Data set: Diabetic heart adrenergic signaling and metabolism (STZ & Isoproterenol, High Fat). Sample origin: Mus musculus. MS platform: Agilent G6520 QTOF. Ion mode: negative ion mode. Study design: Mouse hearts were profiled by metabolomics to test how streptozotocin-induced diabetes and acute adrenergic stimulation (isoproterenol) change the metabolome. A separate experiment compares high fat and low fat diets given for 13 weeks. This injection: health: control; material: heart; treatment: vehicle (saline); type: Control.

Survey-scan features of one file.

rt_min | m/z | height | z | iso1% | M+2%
4.49 | 213.173 | 1.0e4 | 1 | 16 | -
4.52 | 507.250 | 1.8e4 | 1 | 29 | -
4.59 | 365.324 | 2.5e4 | - | - | -
4.64 | 483.252 | 2.5e4 | 1 | 28 | 6
4.64 | 243.182 | 8.7e3 | 1 | 19 | -
4.64 | 366.328 | 6.9e3 | - | - | -
4.69 | 199.158 | 2.5e4 | 1 | 15 | 2
4.72 | 241.168 | 1.6e4 | - | - | -
4.72 | 297.228 | 1.2e4 | 1 | 19 | -
4.76 | 339.310 | 1.6e4 | - | - | -
4.79 | 197.143 | 1.1e4 | 1 | 15 | -
4.82 | 135.022 | 1.2e5 | 1 | 7 | -
4.84 | 239.152 | 1.9e4 | 1 | 19 | -
4.86 | 164.061 | 3.4e4 | - | - | -
4.86 | 203.070 | 1.0e4 | - | - | -
4.89 | 188.009 | 9.9e3 | - | - | -
5.01 | 125.009 | 9.7e3 | - | - | -
5.02 | 293.162 | 1.6e4 | 1 | 23 | -
5.04 | 364.214 | 5.5e3 | 1 | 23 | -
5.04 | 311.207 | 4.9e3 | - | - | -
5.09 | 215.153 | 9.1e3 | 1 | 15 | -
5.12 | 88.034 | 5.1e4 | - | - | -
5.14 | 978.943 | 4.4e3 | - | - | -
5.19 | 148.034 | 7.3e3 | - | - | -
5.20 | 283.099 | 3.5e4 | 1 | 13 | -
5.20 | 841.506 | 2.5e4 | - | - | -
5.24 | 130.054 | 4.8e4 | - | - | -
5.25 | 935.590 | 5.1e4 | 1 | 56 | -
5.25 | 840.503 | 5.0e4 | - | - | -
5.25 | 865.547 | 3.4e4 | - | - | -
5.25 | 842.510 | 2.3e4 | 1 | 45 | -
5.25 | 213.137 | 1.0e4 | 1 | 14 | -
5.25 | 171.128 | 9.6e3 | 1 | 16 | -
5.27 | 777.480 | 1.4e4 | 1 | 49 | -
5.27 | 472.158 | 9.5e3 | - | - | -
5.27 | 790.508 | 8.2e3 | - | - | -
5.29 | 112.044 | 8.7e3 | 1 | 10 | -
5.34 | 864.544 | 6.4e4 | - | - | -
5.34 | 866.534 | 2.7e4 | - | - | -
5.35 | 742.510 | 1.0e4 | 1 | 50 | 15
5.35 | 804.517 | 5.1e3 | 1 | 51 | -
5.39 | 353.326 | 4.6e3 | 1 | 23 | -
5.45 | 211.990 | 4.4e3 | - | - | -
5.47 | 114.048 | 8.5e3 | - | - | -
5.49 | 867.534 | 1.2e4 | - | - | -
5.50 | 1072.598 | 8.1e3 | - | - | -
5.54 | 420.106 | 1.1e4 | 1 | 21 | -
5.55 | 315.238 | 5.4e3 | 1 | 22 | -
5.55 | 1073.602 | 5.4e3 | 1 | 43 | -
5.57 | 535.132 | 4.5e3 | 1 | 27 | -
5.59 | 267.060 | 3.1e5 | 1 | 12 | 2
5.60 | 303.035 | 1.5e4 | - | - | -
5.62 | 890.558 | 5.0e3 | 1 | 60 | -
5.64 | 291.153 | 1.3e4 | - | - | -
5.64 | 305.033 | 5.7e3 | 1 | 18 | -
5.67 | 157.113 | 4.0e4 | 1 | 11 | -
5.67 | 152.034 | 5.9e3 | - | - | -
5.69 | 786.478 | 3.7e4 | 1 | 51 | -
5.73 | 428.160 | 1.5e4 | 1 | 29 | -
5.73 | 325.016 | 9.5e3 | - | - | -
5.77 | 486.116 | 4.4e3 | - | - | -
5.85 | 221.069 | 9.0e3 | - | - | -
5.88 | 220.106 | 6.2e3 | - | - | -
5.88 | 464.134 | 4.7e3 | 1 | 39 | -
5.92 | 187.122 | 7.6e3 | 1 | 14 | -
5.93 | 179.045 | 1.5e4 | - | - | -
5.97 | 849.553 | 4.8e3 | - | - | -
6.02 | 848.549 | 8.4e3 | - | - | -
6.05 | 196.063 | 5.6e3 | - | - | -
6.07 | 745.473 | 3.4e4 | - | - | -
6.07 | 59.009 | 4.8e3 | - | - | -
6.08 | 146.072 | 2.1e4 | - | - | -
6.08 | 868.535 | 6.8e3 | - | - | -
6.12 | 746.476 | 1.6e4 | 1 | 30 | -
6.13 | 824.507 | 5.4e3 | - | - | -
6.15 | 850.545 | 6.6e3 | - | - | -
6.25 | 143.098 | 4.5e3 | - | - | -
6.38 | 816.535 | 2.4e4 | 1 | 55 | -
6.40 | 826.517 | 4.7e3 | 1 | 52 | 40
6.45 | 771.487 | 7.2e3 | 1 | 43 | -
6.46 | 367.340 | 5.9e3 | - | - | -
6.48 | 844.531 | 6.8e3 | - | - | -
6.51 | 818.522 | 2.1e4 | 1 | 48 | -
6.51 | 770.483 | 7.8e3 | - | - | -
6.58 | 794.510 | 9.1e3 | - | - | -
6.58 | 820.521 | 5.0e3 | - | - | -
6.61 | 379.069 | 7.3e3 | - | - | -
6.65 | 792.516 | 3.2e4 | - | - | -
6.65 | 377.068 | 1.8e4 | - | - | -
6.70 | 793.519 | 1.6e4 | - | - | -
6.80 | 750.512 | 4.6e3 | - | - | -
6.99 | 643.262 | 7.9e3 | 1 | 33 | -
7.14 | 180.055 | 2.4e4 | - | - | -
7.18 | 209.995 | 9.5e3 | 1 | 9 | 7
7.18 | 881.487 | 5.9e3 | - | - | -
7.23 | 619.263 | 9.0e4 | 1 | 32 | 14
7.33 | 599.294 | 4.6e4 | 1 | 31 | 8
7.44 | 182.001 | 9.1e4 | 1 | 6 | 6
7.44 | 149.976 | 1.3e4 | 1 | 6 | 7
7.44 | 597.276 | 5.2e3 | 1 | 30 | -
7.49 | 596.266 | 5.5e3 | - | - | -
7.54 | 595.263 | 1.8e4 | - | - | -
7.63 | 572.457 | 2.2e4 | - | - | -
7.64 | 175.032 | 9.7e3 | - | - | -
7.64 | 574.455 | 8.7e3 | - | - | -
7.72 | 573.459 | 8.6e3 | - | - | -
7.74 | 536.481 | 9.4e3 | - | - | -
7.74 | 571.263 | 4.8e3 | 1 | 31 | -
7.82 | 857.485 | 9.8e3 | - | - | -
7.82 | 805.505 | 8.5e3 | 1 | 63 | 24
7.91 | 883.500 | 1.2e4 | 1 | 59 | -
7.91 | 858.489 | 5.8e3 | - | - | -
8.01 | 131.062 | 7.7e3 | 1 | 10 | -
8.04 | 868.531 | 9.9e3 | 1 | 56 | 49
8.06 | 747.488 | 7.1e4 | 1 | 46 | -
8.07 | 894.558 | 9.7e3 | - | - | -
8.11 | 749.494 | 9.2e3 | - | - | -
8.12 | 242.163 | 1.7e4 | 1 | 16 | 3
8.16 | 181.955 | 8.4e3 | 1 | 7 | 43
8.19 | 895.556 | 5.0e3 | - | - | -
8.21 | 892.573 | 1.3e4 | 1 | 59 | -
8.27 | 564.974 | 4.4e3 | - | - | -
8.37 | 286.963 | 4.9e3 | - | - | -
8.52 | 957.566 | 1.9e4 | - | - | -
8.59 | 1023.981 | 5.3e3 | - | - | -
8.62 | 117.048 | 7.8e3 | - | - | -
8.65 | 958.570 | 1.1e4 | - | - | -
8.69 | 1186.593 | 6.6e3 | - | - | -
8.70 | 1125.087 | 1.0e4 | - | - | -
8.70 | 1000.076 | 5.7e3 | - | - | -
8.72 | 877.062 | 8.1e3 | - | - | -
8.72 | 79.951 | 7.1e3 | - | - | -
8.72 | 1188.592 | 4.5e3 | 1 | 47 | 13
8.74 | 624.042 | 4.6e4 | 1 | 19 | -
8.74 | 875.065 | 2.4e4 | - | - | -
8.74 | 106.973 | 5.1e3 | - | - | -
8.74 | 1187.094 | 4.6e3 | 2 | 172 | -
8.74 | 959.570 | 4.5e3 | - | - | -
8.75 | 125.001 | 1.1e5 | - | - | -
8.75 | 749.053 | 9.5e4 | 1 | 22 | 32
8.75 | 250.011 | 1.1e4 | - | - | -
8.75 | 1061.583 | 5.3e3 | 1 | 94 | 54
8.77 | 125.996 | 1.5e5 | 1 | 3 | -
8.77 | 374.020 | 1.8e4 | - | - | -
8.77 | 1124.087 | 1.6e4 | - | - | -
8.77 | 1044.984 | 9.6e3 | - | - | -
8.77 | 752.051 | 6.3e3 | 1 | 71 | -
8.77 | 878.058 | 5.9e3 | - | - | -
8.79 | 499.031 | 1.3e5 | 1 | 14 | 21
8.79 | 874.064 | 9.6e4 | - | - | -
8.79 | 876.061 | 3.6e4 | - | - | -
8.79 | 999.075 | 1.7e4 | - | - | -
8.79 | 1126.084 | 8.6e3 | 1 | 35 | -
8.79 | 1001.072 | 7.4e3 | 1 | 31 | -
8.79 | 1198.584 | 5.2e3 | - | - | -
8.80 | 123.999 | 3.0e6 | - | - | -
8.80 | 249.009 | 1.5e5 | - | - | -
8.80 | 374.019 | 1.8e4 | 1 | 13 | -
8.80 | 251.006 | 1.5e4 | - | - | -
8.80 | 1124.589 | 4.5e3 | 1 | 87 | 55
8.82 | 626.038 | 1.2e4 | - | - | -
8.89 | 1197.583 | 4.7e3 | 2 | 73 | -
8.93 | 1021.056 | 1.3e4 | 1 | 29 | 45
8.95 | 896.045 | 2.7e4 | 1 | 27 | 40
8.95 | 1146.067 | 7.4e3 | 1 | 50 | 62
8.97 | 771.034 | 4.2e4 | 1 | 21 | 33
8.98 | 396.001 | 9.3e3 | 1 | 12 | -
9.00 | 646.023 | 1.4e4 | 1 | 19 | 27
9.02 | 521.012 | 5.7e4 | 1 | 13 | 21
9.02 | 190.043 | 6.2e3 | 1 | 14 | -
9.05 | 918.027 | 1.2e4 | 1 | 26 | 36
9.05 | 1043.038 | 7.2e3 | 1 | 30 | -
9.07 | 166.007 | 2.1e4 | - | - | -
9.07 | 668.004 | 5.9e3 | 1 | 21 | 31
9.07 | 118.043 | 5.4e3 | - | - | -
9.08 | 793.015 | 2.2e4 | 1 | 21 | 31
9.10 | 270.990 | 1.7e5 | 1 | 7 | 10
9.10 | 940.006 | 6.0e3 | 1 | 29 | 37
9.10 | 1065.019 | 4.5e3 | 1 | 39 | 52
9.12 | 542.993 | 3.3e4 | 1 | 15 | 23
9.12 | 814.996 | 1.1e4 | 1 | 25 | 37
9.15 | 417.982 | 3.5e4 | 1 | 11 | 16
9.15 | 836.977 | 7.3e3 | 1 | 22 | 38
9.15 | 163.989 | 4.4e3 | - | - | -
9.17 | 564.974 | 2.6e4 | 1 | 13 | 21
9.18 | 711.965 | 1.1e4 | 1 | 17 | 25
9.18 | 858.959 | 5.9e3 | 1 | 25 | 31
9.20 | 439.035 | 1.6e4 | 1 | 15 | 12
9.20 | 151.992 | 7.4e3 | 1 | 8 | 8
9.20 | 196.017 | 6.6e3 | 1 | 10 | -
9.22 | 475.939 | 5.4e3 | - | - | -
9.22 | 586.027 | 5.3e3 | 1 | 19 | 18
9.25 | 292.043 | 5.9e4 | 1 | 11 | 6
9.25 | 178.007 | 2.3e4 | 1 | 10 | -
9.25 | 314.025 | 7.3e3 | - | - | -
9.25 | 328.947 | 4.6e3 | - | - | -
9.27 | 496.992 | 6.0e3 | 1 | 16 | -
9.28 | 181.955 | 1.5e4 | 1 | 5 | 37
9.30 | 460.089 | 1.2e4 | 1 | 18 | 10
9.32 | 131.073 | 1.8e4 | 1 | 7 | -
9.32 | 518.046 | 5.8e3 | - | - | -
9.33 | 174.077 | 1.3e4 | - | - | -
9.33 | 350.000 | 1.0e4 | - | - | -
9.35 | 145.052 | 4.5e5 | 1 | 6 | 1
9.35 | 127.042 | 5.1e4 | - | - | -
9.35 | 128.028 | 1.9e4 | 1 | 8 | -
9.37 | 227.052 | 1.0e4 | 1 | 17 | -
9.37 | 481.144 | 8.4e3 | - | - | -
9.37 | 978.619 | 5.1e3 | 1 | 60 | -
9.38 | 313.097 | 6.7e4 | 1 | 13 | -
9.38 | 109.033 | 6.5e3 | - | - | -
9.38 | 373.050 | 4.5e3 | - | - | -
9.40 | 335.078 | 1.4e4 | 1 | 13 | -
9.40 | 539.101 | 5.4e3 | - | - | -
9.42 | 167.033 | 6.5e4 | - | - | -
9.42 | 203.008 | 3.6e4 | - | - | -
9.42 | 205.005 | 1.2e4 | - | - | -
9.43 | 371.054 | 1.3e4 | 1 | 15 | -
9.43 | 393.035 | 5.2e3 | - | - | -
9.45 | 124.987 | 1.3e4 | - | - | -
9.45 | 357.059 | 7.0e3 | - | - | -
9.47 | 168.036 | 4.9e3 | - | - | -
9.50 | 568.244 | 1.5e4 | 1 | 37 | -
9.52 | 207.029 | 9.1e3 | - | - | -
9.52 | 224.989 | 8.2e3 | - | - | -
9.65 | 894.561 | 7.7e3 | - | - | -
9.66 | 59.009 | 4.8e3 | - | - | -
9.73 | 246.884 | 4.8e3 | - | - | -
9.75 | 141.007 | 1.3e4 | - | - | -
9.75 | 188.928 | 9.9e3 | - | - | -
9.78 | 122.959 | 8.4e3 | - | - | -
9.91 | 176.033 | 4.4e3 | - | - | -
9.93 | 104.028 | 6.3e3 | - | - | -
10.03 | 325.091 | 7.1e3 | 1 | 17 | 8
10.11 | 131.037 | 1.2e4 | 1 | 8 | -
10.16 | 773.503 | 1.3e4 | 1 | 55 | 16
10.16 | 212.008 | 4.8e3 | - | - | -
10.18 | 154.052 | 4.4e4 | 1 | 8 | 1
10.21 | 871.521 | 4.9e3 | 1 | 46 | -
10.24 | 762.478 | 3.6e4 | 1 | 49 | 14
10.24 | 92.921 | 6.8e3 | - | - | -
10.26 | 869.533 | 8.9e3 | - | - | -
10.28 | 788.493 | 1.9e4 | 1 | 51 | -
10.29 | 820.437 | 4.6e3 | - | - | -
10.31 | 870.529 | 8.3e3 | - | - | -
10.33 | 868.530 | 1.6e4 | - | - | -
10.33 | 134.886 | 4.9e3 | - | - | -
10.36 | 268.786 | 8.5e3 | - | - | -
10.36 | 270.783 | 5.3e3 | - | - | -
10.39 | 266.789 | 5.1e3 | - | - | -
10.41 | 300.024 | 9.8e3 | 1 | 12 | -
10.41 | 909.514 | 5.9e3 | 1 | 62 | -
10.43 | 145.043 | 4.1e4 | 1 | 8 | 1
10.53 | 122.959 | 6.5e3 | - | - | -
10.54 | 188.927 | 7.3e3 | - | - | -
10.56 | 246.884 | 4.7e3 | - | - | -
10.61 | 192.995 | 5.2e3 | - | - | -
10.64 | 108.983 | 6.9e3 | 1 | 4 | -
10.66 | 186.034 | 2.9e5 | - | - | -
10.66 | 115.013 | 9.0e4 | - | - | -
10.66 | 110.998 | 7.6e3 | 1 | 6 | -
10.66 | 89.018 | 6.3e3 | - | - | -
10.66 | 171.016 | 6.2e3 | - | - | -
10.66 | 923.586 | 4.5e3 | 1 | 35 | 10
10.68 | 187.031 | 1.2e6 | 1 | 7 | 2
10.68 | 1009.990 | 3.2e4 | 1 | 25 | 6
10.68 | 201.026 | 3.1e4 | 1 | 9 | 4
10.68 | 220.998 | 1.2e4 | - | - | -
10.68 | 223.006 | 5.6e3 | - | - | -
10.68 | 148.975 | 5.4e3 | - | - | -
10.68 | 293.018 | 5.4e3 | 1 | 18 | 10
10.68 | 146.973 | 5.3e3 | - | - | -
10.69 | 114.016 | 2.2e4 | - | - | -
10.71 | 922.582 | 7.4e3 | - | - | -
10.83 | 189.029 | 1.2e4 | - | - | -
10.86 | 965.963 | 5.7e3 | 1 | 27 | 6
10.97 | 218.091 | 2.5e5 | 1 | 10 | 1
10.97 | 322.061 | 2.0e4 | 1 | 17 | 8
10.97 | 146.072 | 1.5e4 | 1 | 8 | -
10.97 | 445.179 | 8.4e3 | 1 | 23 | -
10.97 | 438.150 | 6.6e3 | 1 | 31 | 12
10.97 | 254.065 | 5.6e3 | - | - | -
10.97 | 88.033 | 4.6e3 | - | - | -
10.99 | 276.047 | 5.7e3 | 1 | 13 | 35
10.99 | 452.156 | 5.0e3 | 1 | 37 | -
10.99 | 321.064 | 4.7e3 | - | - | -
11.09 | 309.096 | 1.8e4 | 1 | 16 | 6
11.14 | 150.007 | 6.0e3 | - | - | -
11.16 | 128.026 | 6.5e4 | 1 | 6 | 1
11.42 | 909.515 | 5.4e3 | - | - | -
11.44 | 173.093 | 1.8e4 | - | - | -
11.44 | 229.036 | 6.9e3 | - | - | -
11.46 | 131.073 | 6.1e3 | - | - | -
11.47 | 217.070 | 1.6e4 | - | - | -
11.49 | 103.032 | 5.3e3 | - | - | -
11.80 | 225.086 | 1.1e4 | - | - | -
11.80 | 108.012 | 1.0e4 | 1 | 7 | -
11.82 | 172.996 | 5.0e3 | 1 | 8 | -
11.84 | 151.016 | 1.9e5 | 1 | 7 | 1
12.18 | 135.021 | 5.7e4 | 1 | 5 | 2
12.18 | 279.038 | 7.6e3 | 1 | 10 | -
12.37 | 245.030 | 1.4e4 | 1 | 9 | 9
12.50 | 286.046 | 9.6e3 | 1 | 12 | 9
12.55 | 145.088 | 1.3e4 | 1 | 11 | -
12.72 | 154.909 | 4.9e3 | - | - | -
12.83 | 59.009 | 7.4e3 | - | - | -
12.90 | 236.848 | 9.0e3 | - | - | -
12.90 | 220.874 | 8.2e3 | - | - | -
13.28 | 324.077 | 5.5e3 | - | - | -
13.74 | 167.010 | 1.4e4 | 1 | 8 | -
13.89 | 169.975 | 2.5e4 | 1 | 6 | 9
13.89 | 154.002 | 1.3e4 | 1 | 6 | -
13.89 | 378.920 | 4.7e3 | - | - | -
13.91 | 362.945 | 5.1e3 | 1 | 12 | -
13.93 | 132.021 | 2.0e5 | 1 | 5 | 1
13.93 | 303.008 | 2.0e4 | - | - | -
13.93 | 114.995 | 1.4e4 | 1 | 5 | -
13.93 | 287.034 | 9.7e3 | 1 | 11 | -
13.93 | 340.964 | 4.6e3 | - | - | -
13.94 | 114.011 | 6.1e3 | - | - | -
13.96 | 354.979 | 1.0e4 | 1 | 11 | 17
13.96 | 376.958 | 6.9e3 | 1 | 11 | -
13.98 | 317.023 | 3.1e4 | 1 | 12 | 11
13.98 | 301.049 | 1.4e4 | 1 | 11 | -
13.98 | 339.004 | 8.2e3 | - | - | -
14.04 | 146.036 | 6.3e5 | 1 | 6 | 1
14.04 | 128.026 | 8.5e4 | 1 | 7 | 1
14.04 | 102.048 | 7.6e4 | 1 | 8 | -
14.04 | 331.038 | 7.2e4 | 1 | 13 | 10
14.04 | 183.990 | 4.8e4 | - | - | -
14.04 | 315.064 | 3.1e4 | 1 | 12 | -
14.04 | 168.017 | 2.6e4 | 1 | 6 | -
14.04 | 353.019 | 2.0e4 | 1 | 14 | -
14.04 | 375.000 | 5.8e3 | - | - | -
14.04 | 203.992 | 4.6e3 | - | - | -
14.06 | 368.992 | 2.6e4 | 1 | 13 | 18
14.06 | 390.974 | 1.4e4 | 1 | 15 | -
14.06 | 406.947 | 1.2e4 | 1 | 15 | 28
14.09 | 239.955 | 4.5e3 | - | - | -
14.11 | 257.920 | 4.9e3 | - | - | -
14.27 | 236.848 | 4.8e3 | - | - | -
14.36 | 220.874 | 5.5e3 | - | - | -
14.37 | 428.007 | 7.1e3 | 1 | 12 | -
14.39 | 487.078 | 4.9e3 | 1 | 17 | -
14.42 | 540.030 | 5.2e3 | 1 | 20 | 9
15.05 | 239.021 | 5.7e3 | - | - | -
15.35 | 289.101 | 5.1e3 | - | - | -
15.40 | 445.033 | 1.8e4 | 1 | 14 | 4
15.68 | 168.032 | 5.6e3 | - | - | -
15.72 | 306.061 | 3.4e4 | 1 | 16 | 8
16.30 | 140.002 | 9.8e3 | - | - | -
17.87 | 154.936 | 5.8e3 | - | - | -
18.20 | 425.062 | 6.7e3 | 1 | 19 | 15
18.22 | 286.897 | 7.5e3 | - | - | -
18.39 | 318.061 | 1.2e4 | - | - | -
18.40 | 232.911 | 2.2e4 | - | - | -
18.40 | 208.922 | 5.2e3 | - | - | -
18.55 | 224.011 | 4.5e4 | 1 | 8 | 6
18.55 | 123.999 | 1.6e4 | 1 | 4 | 6
18.73 | 203.046 | 5.2e3 | - | - | -
18.75 | 130.042 | 1.2e4 | - | - | -
18.77 | 174.030 | 5.0e4 | - | - | -
18.82 | 606.049 | 1.8e4 | 1 | 23 | 6
18.87 | 399.081 | 3.0e4 | 1 | 17 | 7
18.87 | 82.060 | 5.1e3 | - | - | -
18.90 | 147.020 | 1.8e4 | - | - | -
18.90 | 129.010 | 5.9e3 | - | - | -
18.97 | 187.086 | 1.3e4 | 1 | 9 | -
19.00 | 236.975 | 1.3e4 | 1 | 13 | 6
19.02 | 114.995 | 4.8e4 | 1 | 6 | -
19.02 | 275.007 | 2.3e4 | 1 | 12 | 4
19.02 | 135.020 | 1.2e4 | 1 | 10 | -
19.02 | 274.011 | 5.6e3 | - | - | -
19.03 | 133.005 | 1.4e5 | 1 | 5 | -
19.03 | 137.018 | 2.0e4 | - | - | -
19.03 | 71.008 | 1.1e4 | 1 | 5 | -
19.03 | 119.018 | 8.1e3 | - | - | -
19.03 | 314.949 | 7.5e3 | 1 | 20 | -
19.03 | 279.020 | 6.0e3 | - | - | -
19.18 | 560.056 | 4.1e4 | 1 | 20 | 5
19.18 | 582.036 | 4.9e3 | 1 | 24 | -
19.25 | 231.011 | 5.5e3 | - | - | -
19.26 | 230.001 | 6.2e3 | - | - | -
19.28 | 228.999 | 1.0e5 | 1 | 6 | -
19.28 | 459.010 | 2.3e4 | 1 | 14 | 7
19.28 | 384.949 | 1.4e4 | - | - | -
19.30 | 96.962 | 2.5e4 | - | - | -
19.30 | 138.970 | 1.5e4 | 1 | 4 | -
19.30 | 270.953 | 8.9e3 | 1 | 14 | -
19.30 | 306.973 | 7.1e3 | 1 | 13 | -
19.30 | 462.923 | 5.0e3 | 1 | 20 | 21
19.35 | 300.032 | 5.7e3 | 1 | 12 | -
19.36 | 170.996 | 1.9e4 | 1 | 6 | -
19.36 | 155.000 | 7.0e3 | - | - | -
19.41 | 784.118 | 2.9e4 | 1 | 34 | 9
19.41 | 357.072 | 1.8e4 | - | - | -
19.41 | 265.028 | 1.5e4 | - | - | -
19.43 | 289.017 | 7.7e3 | 1 | 10 | -
19.46 | 259.008 | 1.1e4 | - | - | -
19.55 | 382.082 | 4.9e4 | 1 | 19 | 3
